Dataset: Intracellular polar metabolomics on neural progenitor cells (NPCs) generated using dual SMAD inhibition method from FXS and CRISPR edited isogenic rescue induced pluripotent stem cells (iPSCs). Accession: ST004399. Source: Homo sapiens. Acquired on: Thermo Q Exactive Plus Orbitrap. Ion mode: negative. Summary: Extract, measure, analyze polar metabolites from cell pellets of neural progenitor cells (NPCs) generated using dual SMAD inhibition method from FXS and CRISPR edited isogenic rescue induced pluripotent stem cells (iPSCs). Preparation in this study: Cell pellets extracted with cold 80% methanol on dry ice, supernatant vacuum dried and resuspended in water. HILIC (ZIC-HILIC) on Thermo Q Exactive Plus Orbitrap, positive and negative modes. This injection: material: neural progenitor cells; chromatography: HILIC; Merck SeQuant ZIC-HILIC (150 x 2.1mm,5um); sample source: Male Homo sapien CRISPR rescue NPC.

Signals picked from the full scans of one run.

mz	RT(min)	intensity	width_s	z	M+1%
167.034	5.96	7.8e4	14	-	-
108.032	5.96	7.6e4	16	-	-
397.988	5.99	5.1e5	13	1	17
320.011	5.99	4.8e5	14	1	11
124.990	5.99	4.8e5	16	-	-
84.044	5.99	3.5e5	16	-	-
76.003	5.99	1.4e5	7	-	-
93.044	5.99	1.1e5	20	-	-
248.080	5.99	1.1e5	56	-	-
379.978	5.99	7.5e4	17	-	-
203.067	6.01	1.5e5	16	-	-
147.042	6.01	7.8e4	11	-	-
475.966	6.04	9.3e4	14	1	22
172.964	6.04	7.1e4	6	-	-
242.078	6.06	7.9e4	14	-	-
194.905	6.08	5.3e5	82	-	-
172.964	6.11	9.7e4	7	-	-
165.018	6.11	8.9e4	17	-	-
267.066	6.16	1.7e5	73	1	8
166.050	6.16	1.0e5	67	-	-
137.071	6.16	8.6e4	30	-	-
161.008	6.16	8.0e4	16	-	-
272.883	6.16	8.0e4	80	-	-
117.054	6.16	7.1e4	26	-	-
156.954	6.16	6.8e4	7	-	-
108.995	6.18	2.8e5	16	-	-
113.034	6.18	2.8e5	17	-	-
146.054	6.18	1.0e5	9	-	-
199.037	6.18	1.0e5	13	-	-
95.012	6.18	1.0e5	20	-	-
203.056	6.18	9.3e4	16	-	-
171.077	6.18	7.0e4	24	-	-
133.051	6.20	6.9e5	9	-	-
115.002	6.20	5.9e5	43	-	-
135.066	6.20	1.5e5	19	-	-
89.013	6.20	1.5e5	6	-	-
158.035	6.20	1.3e5	7	-	-
142.040	6.20	1.2e5	7	-	-
158.071	6.20	1.2e5	20	-	-
213.077	6.20	1.1e5	7	-	-
176.082	6.20	9.9e4	6	-	-
122.071	6.20	9.7e4	22	-	-
215.068	6.20	9.1e4	14	-	-
138.055	6.20	8.7e4	40	-	-
181.050	6.20	8.1e4	13	-	-
170.081	6.20	7.9e4	50	-	-
170.046	6.20	7.2e4	7	-	-
243.062	6.21	1.8e5	16	-	-
157.024	6.23	2.7e5	14	-	-
312.172	6.23	1.5e5	74	-	-
193.090	6.23	9.1e4	36	-	-
166.017	6.25	1.7e5	80	-	-
103.002	6.25	1.1e5	20	-	-
127.075	6.25	8.2e4	27	-	-
197.092	6.25	7.5e4	33	-	-
243.100	6.27	1.5e5	7	-	-
147.029	6.27	1.3e5	37	-	-
138.019	6.27	1.1e5	104	-	-
215.056	6.27	1.0e5	22	-	-
203.012	6.27	8.3e4	33	-	-
136.998	6.27	8.2e4	34	-	-
78.973	6.27	7.6e4	22	-	-
164.034	6.27	7.5e4	16	-	-
242.068	6.27	7.2e4	10	-	-
124.006	6.30	1.4e5	53	-	-
166.061	6.30	1.4e5	19	-	-
162.030	6.30	1.1e5	34	-	-
172.963	6.30	1.0e5	7	-	-
177.041	6.30	9.8e4	57	-	-
217.072	6.30	8.7e4	10	-	-
165.040	6.30	7.1e4	33	-	-
133.051	6.32	6.7e5	7	-	-
191.019	6.32	5.9e5	16	-	-
194.939	6.32	2.8e5	82	-	-
145.013	6.32	2.2e5	14	-	-
76.003	6.32	2.1e5	10	-	-
178.061	6.32	1.1e5	20	-	-
172.965	6.32	1.1e5	11	-	-
142.040	6.32	1.1e5	10	-	-
172.949	6.32	1.1e5	20	-	-
104.024	6.32	1.0e5	7	-	-
110.043	6.32	9.7e4	20	-	-
176.082	6.32	9.3e4	10	-	-
162.041	6.32	8.9e4	34	-	-
365.999	6.32	8.5e4	17	-	-
121.003	6.32	8.4e4	16	-	-
98.035	6.32	7.4e4	10	-	-
153.066	6.32	6.8e4	16	-	-
156.943	6.35	4.2e5	77	-	-
116.024	6.35	2.6e5	39	-	-
119.060	6.35	1.8e5	19	-	-
155.035	6.35	1.4e5	27	-	-
118.003	6.35	9.8e4	24	-	-
188.093	6.35	9.7e4	22	-	-
371.868	6.35	9.1e4	32	-	-
212.057	6.35	7.7e4	13	-	-
100.003	6.35	7.5e4	13	-	-
192.033	6.37	2.1e5	27	-	-
312.899	6.37	1.5e5	40	-	-
134.972	6.37	1.0e5	47	-	-
